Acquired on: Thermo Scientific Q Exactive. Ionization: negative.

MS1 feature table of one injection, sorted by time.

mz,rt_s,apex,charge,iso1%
354.102,598,5.2e4,-,-
110.036,598,4.7e4,-,-
121.072,598,4.7e4,-,-
145.040,598,4.4e4,-,-
512.226,598,4.4e4,-,-
234.088,598,4.2e4,-,-
233.056,599,2.0e5,-,-
226.801,599,1.4e5,-,-
120.016,599,1.3e5,-,-
144.066,599,7.1e4,-,-
355.093,599,6.7e4,-,-
190.043,599,6.6e4,-,-
311.043,599,6.5e4,-,-
304.052,599,5.6e4,-,-
365.166,599,5.5e4,-,-
84.009,599,5.0e4,-,-
137.986,599,4.8e4,-,-
317.139,601,3.9e5,1,13
117.019,601,3.7e5,-,-
204.055,601,3.3e5,-,-
155.874,601,3.1e5,-,-
343.172,601,2.9e5,1,19
170.079,601,2.7e5,-,-
224.803,601,2.6e5,-,-
285.157,601,2.6e5,-,-
167.836,601,2.5e5,-,-
169.833,601,1.9e5,-,-
286.088,601,1.8e5,-,-
269.121,601,1.7e5,-,-
119.035,601,1.7e5,-,-
306.049,601,1.6e5,-,-
338.164,601,1.4e5,-,-
382.116,601,1.3e5,-,-
102.056,601,1.1e5,-,-
123.858,601,1.1e5,-,-
441.152,601,1.0e5,-,-
137.035,601,1.0e5,-,-
121.014,601,9.8e4,-,-
414.245,601,9.6e4,-,-
264.032,601,8.0e4,-,-
171.832,601,7.5e4,-,-
299.137,601,7.2e4,-,-
171.957,601,6.7e4,-,-
147.020,601,6.4e4,-,-
128.045,601,5.7e4,-,-
470.215,601,5.7e4,-,-
173.957,601,5.1e4,-,-
292.069,601,4.9e4,-,-
128.036,601,3.8e4,-,-
214.833,602,4.1e5,-,-
430.223,602,2.3e5,1,24
136.862,602,1.6e5,-,-
227.985,602,1.4e5,-,-
138.860,602,1.4e5,-,-
221.154,602,1.2e5,-,-
370.079,602,1.1e5,-,-
214.069,602,1.0e5,-,-
151.040,602,9.9e4,-,-
294.093,602,8.5e4,-,-
135.956,602,6.4e4,-,-
115.939,602,6.3e4,-,-
125.945,602,6.1e4,-,-
273.099,602,5.8e4,-,-
112.999,602,5.7e4,-,-
214.083,602,5.6e4,-,-
323.156,602,5.3e4,-,-
588.211,602,4.9e4,-,-
130.104,604,4.2e5,-,-
130.071,604,3.3e5,1,14
130.041,604,2.4e5,-,-
148.906,604,2.3e5,-,-
336.148,604,1.8e5,-,-
216.830,604,1.3e5,-,-
130.119,604,1.3e5,-,-
130.117,604,1.2e5,-,-
399.142,604,1.1e5,-,-
215.065,604,1.0e5,-,-
130.061,604,8.9e4,-,-
130.051,604,7.5e4,-,-
377.122,604,7.5e4,-,-
130.120,604,7.0e4,-,-
131.071,604,6.6e4,-,-
229.983,604,6.3e4,-,-
171.831,604,5.5e4,-,-
335.105,604,5.2e4,-,-
228.798,604,5.0e4,-,-
211.134,604,4.2e4,-,-
223.798,605,2.3e5,-,-
221.018,605,1.5e5,-,-
228.064,605,1.2e5,-,-
123.946,605,1.1e5,-,-
132.087,605,1.1e5,-,-
130.115,605,1.0e5,-,-
215.015,605,9.1e4,-,-
252.083,605,9.1e4,-,-
117.055,605,6.8e4,-,-
129.993,605,6.1e4,-,-
251.111,605,5.8e4,-,-
132.096,605,5.2e4,-,-
423.286,605,5.0e4,-,-
125.097,605,4.9e4,-,-
108.045,605,4.8e4,-,-
221.800,606,2.3e5,-,-
130.065,606,2.1e5,-,-
146.046,606,1.9e5,-,-
77.015,606,1.9e5,-,-
328.069,606,1.3e5,-,-
150.948,606,1.2e5,-,-
124.905,606,1.1e5,-,-
157.872,606,1.1e5,-,-
205.867,606,9.6e4,-,-
157.087,606,9.3e4,-,-
267.090,606,8.1e4,-,-
108.937,606,7.0e4,-,-
308.044,606,7.0e4,-,-
127.076,606,6.2e4,-,-
136.051,606,5.8e4,-,-
159.869,606,4.6e4,-,-
128.900,606,4.4e4,-,-
216.051,606,4.0e4,-,-
270.027,606,3.9e4,-,-
130.104,608,2.5e5,-,-
247.069,608,4.1e4,-,-
130.072,611,8.2e4,-,-
156.912,611,7.1e4,-,-
130.115,611,7.0e4,-,-
115.003,611,5.7e4,-,-
138.987,611,4.5e4,-,-
225.169,612,4.9e4,-,-
167.071,612,3.8e4,-,-
128.072,613,2.7e5,-,-
140.963,613,9.7e4,-,-
216.901,613,8.5e4,-,-
101.981,613,4.0e4,-,-
301.120,615,6.1e4,-,-
130.073,615,4.5e4,-,-
90.971,616,2.0e5,-,-
286.078,616,1.5e5,-,-
99.009,616,5.9e4,-,-
149.043,618,1.7e5,-,-
158.939,618,1.0e5,-,-
199.055,619,3.7e5,-,-
306.033,619,2.7e5,1,10
222.011,619,1.8e5,-,-
264.022,619,1.6e5,-,-
206.002,619,1.5e5,-,-
244.031,619,1.4e5,-,-
100.040,619,1.4e5,-,-
290.055,619,1.1e5,-,-
188.036,619,8.9e4,-,-
149.040,619,7.9e4,-,-
346.025,619,7.8e4,-,-
319.076,619,7.7e4,-,-
131.994,619,6.3e4,-,-
388.036,619,5.3e4,-,-
270.039,619,4.5e4,-,-
130.040,622,4.2e5,-,-
175.984,622,2.7e5,-,-
148.100,623,2.4e5,-,-
141.070,623,1.0e5,-,-
102.019,623,6.8e4,-,-
332.144,626,3.3e5,1,11
239.978,628,4.4e4,-,-
130.135,629,2.2e5,-,-
123.989,631,7.9e4,-,-
207.999,632,4.6e4,-,-
233.021,633,1.3e5,-,-
181.009,633,1.1e5,-,-
136.891,635,1.7e5,-,-
135.894,636,6.5e4,-,-
204.970,636,5.4e4,-,-
140.964,639,1.0e5,-,-
216.902,639,8.3e4,-,-
123.858,639,5.5e4,-,-
219.977,645,4.9e4,-,-
252.970,645,3.8e4,-,-
77.015,647,7.2e4,-,-
177.967,647,4.4e4,-,-
322.967,648,4.7e4,-,-
256.995,650,2.2e5,1,6
240.964,650,7.3e4,-,-
143.991,651,1.1e5,-,-
223.020,653,9.2e4,-,-
187.107,653,3.8e4,-,-
338.998,654,5.7e4,-,-
284.051,660,8.7e4,-,-
148.970,661,4.4e4,-,-
202.048,663,2.2e5,1,10
360.038,663,9.4e4,-,-
278.043,663,5.5e4,-,-
216.043,663,4.8e4,-,-
435.064,663,4.5e4,-,-
163.040,664,3.9e5,1,10
265.044,664,3.4e5,1,10
119.050,664,2.6e5,1,9
238.025,664,2.4e5,1,8
93.034,664,2.2e5,-,-
361.140,664,1.2e5,1,21
459.108,664,1.1e5,1,25
181.063,664,1.1e5,-,-
